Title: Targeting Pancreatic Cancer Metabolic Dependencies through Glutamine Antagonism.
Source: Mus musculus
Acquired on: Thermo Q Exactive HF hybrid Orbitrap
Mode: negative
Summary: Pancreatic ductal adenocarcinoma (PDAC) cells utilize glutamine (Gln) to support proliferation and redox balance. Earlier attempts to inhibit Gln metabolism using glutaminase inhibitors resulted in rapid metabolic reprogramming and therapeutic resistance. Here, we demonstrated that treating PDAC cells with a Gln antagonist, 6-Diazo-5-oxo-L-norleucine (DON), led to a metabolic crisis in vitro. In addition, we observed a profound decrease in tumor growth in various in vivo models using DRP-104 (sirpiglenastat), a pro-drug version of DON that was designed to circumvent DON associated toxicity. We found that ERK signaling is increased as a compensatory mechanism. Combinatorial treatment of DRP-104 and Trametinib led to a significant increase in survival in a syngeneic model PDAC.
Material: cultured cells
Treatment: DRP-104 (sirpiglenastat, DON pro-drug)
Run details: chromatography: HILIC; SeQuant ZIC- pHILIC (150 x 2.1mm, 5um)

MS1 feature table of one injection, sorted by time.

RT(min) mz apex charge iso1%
0.08 89.008 2.1e5 - -
0.12 255.233 2.1e7 1 17
0.12 281.248 1.7e7 1 16
0.12 283.264 9.9e6 1 13
0.12 253.217 5.2e6 1 8
0.12 227.201 3.2e6 1 8
0.12 80.964 3.1e6 - -
0.12 85.028 1.3e6 - -
0.12 134.046 1.3e6 - -
0.12 87.044 1.2e6 - -
0.12 179.055 1.1e6 1 3
0.12 303.232 9.3e5 1 16
0.12 279.232 8.4e5 1 14
0.12 73.028 6.7e5 - -
0.12 88.039 5.7e5 - -
0.12 149.046 5.6e5 - -
0.12 297.243 5.5e5 1 18
0.12 96.968 4.7e5 - -
0.12 241.216 4.6e5 1 13
0.12 171.102 4.6e5 - -
0.12 125.034 4.1e5 - -
0.12 269.212 3.7e5 - -
0.12 309.279 3.5e5 1 23
0.12 269.248 3.3e5 1 15
0.12 142.025 3.2e5 - -
0.12 305.248 3.0e5 1 10
0.12 267.232 2.8e5 - -
0.12 71.013 2.3e5 - -
0.12 135.044 2.2e5 - -
0.12 169.097 2.1e5 - -
0.12 127.050 2.0e5 - -
0.14 94.979 6.2e6 - -
0.14 93.000 2.0e6 - -
0.14 114.933 1.4e6 - -
0.14 111.019 1.3e6 - -
0.14 114.901 6.6e5 - -
0.14 126.904 6.1e5 - -
0.14 74.024 4.0e5 - -
0.14 215.009 3.4e5 - -
0.14 91.039 3.3e5 - -
0.14 162.959 2.5e5 - -
0.14 122.024 2.2e5 - -
0.17 157.122 2.8e6 1 2
0.17 219.175 1.7e6 1 8
0.17 233.154 1.0e6 1 10
0.17 98.024 7.1e5 - -
0.20 199.170 9.9e5 1 5
0.20 93.033 6.1e5 - -
0.20 128.034 5.3e5 - -
0.20 165.040 4.4e5 - -
0.20 150.001 4.2e5 - -
0.20 129.091 3.5e5 - -
0.20 130.086 3.1e5 - -
0.20 88.003 2.6e5 - -
0.24 91.021 6.1e6 1 2
0.24 106.040 1.1e6 1 2
0.24 107.035 2.5e5 - -
0.27 74.990 5.5e5 - -
0.60 135.970 5.3e5 - -
0.64 106.040 1.2e6 - -
0.64 107.035 3.2e5 - -
1.38 194.868 2.1e5 - -
1.45 105.935 4.7e5 - -
1.73 106.040 4.7e5 - -
1.88 106.040 2.7e5 - -
1.88 107.933 2.1e5 - -
1.99 128.009 2.8e6 - -
2.06 172.957 3.5e5 - -
2.13 170.996 3.6e5 1 2
2.13 139.006 2.4e5 - -
2.19 125.899 3.7e5 - -
2.22 788.543 1.3e6 1 37
2.25 465.304 2.1e6 1 23
2.25 885.548 1.1e6 1 45
2.25 760.511 3.6e5 1 40
2.25 393.768 3.4e5 2 41
2.25 786.527 3.0e5 1 40
2.25 106.040 2.4e5 - -
2.28 883.531 3.1e5 1 54
2.31 773.532 4.7e5 1 48
2.31 485.282 4.0e5 1 23
2.31 747.516 2.2e5 1 56
2.34 887.562 7.1e5 1 43
2.34 861.547 5.8e5 1 46
2.34 365.341 2.9e5 1 22
2.34 367.357 2.9e5 1 18
2.37 536.503 6.2e5 1 33
2.37 534.488 3.0e5 1 31
2.37 116.933 2.9e5 - -
2.40 114.935 7.8e5 - -
2.40 792.536 2.4e5 - -
2.43 336.327 2.7e6 1 15
2.47 309.279 1.1e6 1 16
2.50 341.305 1.4e6 1 16
2.50 305.248 1.0e6 1 14
2.50 325.183 6.3e5 1 12
2.50 343.321 6.0e5 1 20
2.50 339.199 2.8e5 1 18
2.50 283.350 2.2e5 1 19
2.53 283.264 1.4e7 1 20
2.53 311.168 5.4e5 1 15
2.53 307.264 4.9e5 1 16
2.53 281.161 2.4e5 1 19
2.53 327.232 2.3e5 - -
2.53 297.152 2.1e5 - -
2.56 255.158 5.0e5 - -
2.56 265.147 4.6e5 1 9
2.58 303.232 2.3e6 1 14
2.58 269.248 2.3e5 1 18
2.61 255.233 3.1e7 1 18
2.61 281.248 1.5e7 1 20
2.61 374.244 5.5e6 1 18
2.61 315.290 2.0e6 1 13
2.61 279.233 7.6e5 1 15
2.61 389.326 3.9e5 1 19
2.61 267.232 2.3e5 1 18
2.61 818.552 2.0e5 1 47
2.64 253.217 3.5e6 - -
2.64 305.175 3.8e5 1 14
2.64 846.583 2.3e5 - -
2.64 241.216 2.2e5 1 17
2.66 255.308 4.1e5 1 22
2.68 227.201 3.2e6 1 11
2.68 277.144 3.6e5 1 16
2.68 281.163 2.2e5 1 20
2.68 283.178 2.0e5 1 17
2.71 293.176 6.9e6 1 15
2.71 236.105 9.7e5 1 10
2.71 221.154 5.9e5 1 9
2.71 254.220 4.1e5 - -
2.71 116.927 3.4e5 - -
2.71 597.303 2.5e5 1 41
2.71 522.282 2.3e5 1 26
2.71 352.129 2.2e5 1 17
2.73 599.318 7.2e5 1 22
2.73 199.170 5.1e5 1 11
2.73 255.160 4.0e5 1 17
2.75 309.170 4.1e5 1 18
2.82 171.138 8.2e5 1 6
2.85 188.111 3.2e5 - -
2.85 236.078 3.2e5 1 7
2.88 157.122 3.4e6 1 6
2.88 116.927 3.7e5 - -
2.88 329.190 2.7e5 1 14
2.88 106.040 2.7e5 - -
2.92 165.040 1.4e6 - -
2.92 436.282 2.5e5 1 18
2.94 94.996 2.8e5 - -
2.94 556.324 2.2e5 1 25
2.98 143.107 6.6e5 1 3
3.07 182.009 3.1e5 1 4
3.09 242.176 8.1e5 1 8
3.15 106.040 1.1e6 - -
3.15 107.035 3.1e5 - -
3.17 129.091 2.2e5 - -
3.21 125.899 4.1e5 - -
3.21 132.867 2.1e5 - -
3.26 237.124 3.7e5 1 8
3.29 398.147 1.4e7 1 21
3.29 142.050 5.0e5 - -
3.29 181.061 2.6e5 - -
3.31 248.973 1.3e6 1 1
3.31 129.054 9.4e5 1 2
3.31 115.075 3.9e5 - -
3.39 113.006 3.1e5 - -
3.43 112.984 1.3e7 1 2
3.43 68.995 3.0e6 1 1
3.47 112.963 3.1e5 - -
3.69 165.939 5.1e5 1 13
3.74 74.990 5.5e5 - -
3.74 134.006 2.7e5 - -
3.79 165.939 1.4e6 1 8
3.82 165.978 6.6e7 1 8
3.82 134.006 3.2e5 - -
3.84 166.016 1.2e6 1 9
3.84 166.978 4.1e5 1 18
3.87 820.569 3.6e5 1 42
3.87 116.927 2.2e5 - -
4.14 353.048 5.6e5 - -
4.14 132.867 2.0e5 - -
4.28 125.899 4.1e5 - -
4.36 114.935 7.5e5 - -
4.36 116.933 3.0e5 - -
4.41 106.040 3.4e5 - -
4.46 121.039 2.1e6 1 4
4.46 116.927 3.1e5 - -
4.65 245.093 3.3e6 1 13
4.78 176.038 2.2e5 1 3
5.20 168.066 2.8e5 1 4
5.38 133.991 5.1e5 1 1
5.60 135.970 4.4e5 - -
5.64 111.019 2.5e6 1 3
5.79 115.039 2.6e5 - -
5.84 134.046 2.9e5 - -
6.08 87.008 3.9e5 - -
6.23 218.103 4.8e6 1 9
6.30 152.045 8.4e5 1 2
6.32 108.055 4.6e5 1 3
6.38 298.093 2.9e5 1 8
6.45 119.993 2.8e6 1 1
6.54 372.079 4.5e5 - -
6.54 170.020 3.1e5 1 3
6.56 111.040 3.1e5 - -
6.66 265.043 3.0e5 1 8
6.66 110.023 2.2e5 - -
6.68 487.131 1.6e6 - -
6.68 279.038 1.1e6 1 6
6.68 244.065 1.0e6 - -
6.68 327.023 8.5e5 1 6
6.68 110.998 3.7e5 1 4
6.68 454.148 2.2e5 1 15
6.70 82.953 2.2e6 - -
6.70 84.950 7.8e5 - -
6.73 111.019 1.6e7 1 4
6.73 495.116 5.1e5 1 18
6.75 243.062 1.1e7 - -
6.78 306.057 1.6e6 1 5
6.78 111.040 3.7e5 1 5
6.80 110.997 3.4e5 - -
6.85 164.071 5.7e6 1 8
6.85 408.140 1.2e6 - -
6.85 418.167 5.9e5 1 7
6.88 174.098 3.6e6 - -
6.94 379.100 3.4e5 1 10
6.96 139.006 3.6e5 - -
6.98 92.024 2.3e5 - -
7.00 135.030 7.7e6 1 4
7.02 91.039 6.1e5 - -
7.04 160.060 3.1e5 - -
7.07 157.012 3.5e5 1 4
7.09 89.008 2.8e5 - -
7.15 91.039 1.1e6 - -
7.15 89.039 3.5e5 - -
7.17 71.013 2.5e5 - -
7.21 89.023 1.5e7 1 3
7.21 128.009 4.2e6 - -
7.25 89.008 3.5e5 - -
7.32 89.008 3.9e5 - -
7.32 154.946 2.1e5 - -
7.34 125.899 2.0e5 - -
7.36 130.113 2.4e5 1 6
7.38 89.008 2.2e5 - -
7.40 130.086 1.0e7 1 6
7.40 166.053 4.3e6 - -
7.40 137.103 4.2e6 - -
7.40 172.957 6.8e5 - -
7.42 154.946 2.5e5 - -
7.44 170.996 4.7e5 1 2
7.44 193.071 2.8e5 1 6
7.44 130.113 2.1e5 1 6
7.51 357.088 4.7e5 - -
7.60 267.151 2.3e5 - -
7.62 289.054 2.0e5 1 11
7.66 128.060 4.8e5 1 4
7.71 267.073 2.1e7 1 11
7.71 128.034 2.0e7 1 5
7.71 135.030 4.0e6 1 2
7.71 330.068 1.3e6 1 7
7.71 134.048 4.2e5 - -
7.77 267.150 2.4e5 1 11
7.79 273.075 2.1e5 1 8
7.82 134.048 3.8e5 - -
7.84 131.089 4.8e5 1 4
7.84 130.113 2.1e5 1 6
7.86 146.965 1.7e6 - -
7.86 296.073 1.2e6 1 5
8.13 154.056 2.4e6 - -
8.13 148.043 1.7e6 - -
8.13 203.082 1.4e6 1 6
8.16 126.018 1.2e6 1 2
8.16 82.029 2.2e5 - -
8.18 144.029 1.1e6 1 2
8.18 203.067 4.1e5 1 4
8.24 146.045 2.8e6 1 2
8.33 126.904 3.3e5 - -
8.35 172.957 1.1e6 - -
8.35 154.946 5.1e5 - -
8.48 125.899 2.3e5 - -
8.52 155.045 2.2e5 1 3
8.55 170.056 2.3e6 1 3
8.55 344.022 4.4e5 1 4
8.61 243.062 3.9e5 1 5
8.61 107.933 2.2e5 - -
8.61 127.075 2.1e5 - -
8.63 151.025 3.5e6 1 2
8.63 171.065 9.5e5 1 4
8.70 404.142 8.8e5 1 7
8.72 150.041 6.1e5 1 2
8.82 296.073 4.7e6 1 5
8.82 143.014 2.9e5 - -
8.84 165.027 3.1e5 1 4
8.86 170.020 2.9e5 1 5
8.86 143.076 2.7e5 - -
8.89 87.055 3.0e5 - -
8.91 143.045 1.3e7 1 5
8.91 233.077 8.5e6 1 8
8.91 362.095 2.4e6 1 6
8.91 125.034 2.0e6 1 2
8.91 115.050 1.5e6 1 2
8.91 255.059 2.6e5 - -
8.95 139.006 2.2e5 - -
8.97 269.054 7.7e5 1 6
8.97 143.014 2.6e5 - -
9.01 116.070 6.7e6 1 4
9.01 128.009 5.6e6 - -
9.01 122.084 2.7e6 - -
9.15 282.084 3.0e6 1 7
9.25 114.055 6.9e6 1 5
9.25 120.069 1.8e6 - -
9.45 114.935 2.5e5 - -
9.56 202.048 4.0e5 1 5
9.58 180.066 7.4e6 1 10
9.58 190.093 4.6e6 - -
9.58 354.031 8.5e5 1 5
9.58 393.149 5.1e5 1 7
9.58 383.122 4.0e5 1 15
9.58 391.154 3.1e5 1 15
9.60 364.058 3.9e5 - -
9.60 139.006 2.4e5 - -
9.64 296.073 5.5e5 - -
9.64 233.077 2.6e5 - -
9.64 143.045 2.4e5 - -
9.66 170.996 5.0e5 - -
9.83 154.946 8.2e5 - -
9.85 172.957 1.8e6 - -
9.85 245.114 2.5e5 - -
9.87 107.933 2.6e5 - -
9.87 111.019 2.0e5 - -
9.95 135.029 2.2e6 1 1
10.06 105.935 5.7e5 - -
10.08 245.043 4.4e6 1 5
10.13 164.038 1.5e6 - -
10.15 165.018 2.5e5 - -
10.15 346.055 2.2e5 1 8
10.20 211.001 5.6e6 1 4
10.24 94.979 4.3e6 1 0
10.24 76.969 9.8e5 - -
10.35 123.901 1.4e6 - -
10.35 125.899 9.8e5 - -
10.35 203.053 4.0e5 1 3
10.37 181.071 8.8e6 1 6
10.40 370.139 3.6e5 - -
10.40 305.044 2.2e5 1 10
10.42 371.136 1.9e6 1 9
10.44 217.107 2.4e5 1 10
10.46 165.039 3.9e5 - -
10.48 217.048 1.8e7 1 7
10.51 134.864 2.7e6 - -
10.51 136.862 8.0e5 - -
10.53 363.022 3.0e5 1 8
10.55 208.934 4.8e6 - -
10.55 285.045 3.1e6 1 2
10.55 210.931 1.9e6 - -
10.55 245.043 1.3e6 1 5
10.55 284.049 5.7e5 - -
10.55 209.933 3.0e5 - -
10.58 308.098 3.0e6 1 7
10.58 286.912 1.6e6 - -
10.58 330.918 8.8e5 1 17
10.58 288.908 5.5e5 - -
10.58 78.958 3.9e5 - -
10.58 80.964 3.5e5 - -
10.60 92.927 2.3e6 - -
10.60 94.924 1.7e6 - -
10.60 336.898 3.5e5 1 20
10.60 276.931 3.2e5 - -
10.60 96.921 2.5e5 - -
10.60 78.918 2.5e5 - -
10.60 257.924 2.2e5 - -
10.63 312.908 1.4e6 - -
10.63 258.921 1.2e6 - -
10.63 314.905 4.2e5 - -
10.63 313.907 2.2e5 - -
10.65 275.053 7.7e5 - -
10.65 311.911 2.2e5 - -
10.67 198.954 8.1e5 - -
10.67 80.916 2.6e5 - -
10.70 246.057 1.8e6 1 4
10.70 196.064 5.9e5 - -
10.70 233.923 2.1e5 - -
10.72 232.924 2.1e6 - -
10.72 172.957 5.0e5 - -
10.77 319.006 4.3e5 1 8
10.79 215.087 3.4e5 - -
10.79 283.029 3.1e5 - -
10.81 211.001 4.5e6 1 3
10.81 242.149 2.1e5 - -
10.83 96.969 4.6e6 - -
10.83 347.074 1.2e6 1 8
10.83 214.975 1.0e6 1 7
10.83 195.000 3.2e5 - -
10.86 242.079 1.4e7 1 5
10.86 292.072 9.6e6 1 6
10.89 215.032 5.4e7 1 7
10.89 195.001 3.5e5 - -
10.89 195.101 2.3e5 - -
10.92 195.050 1.9e7 1 5
10.92 98.966 1.7e6 - -
10.92 89.023 9.9e5 - -
10.94 128.009 2.2e6 1 2
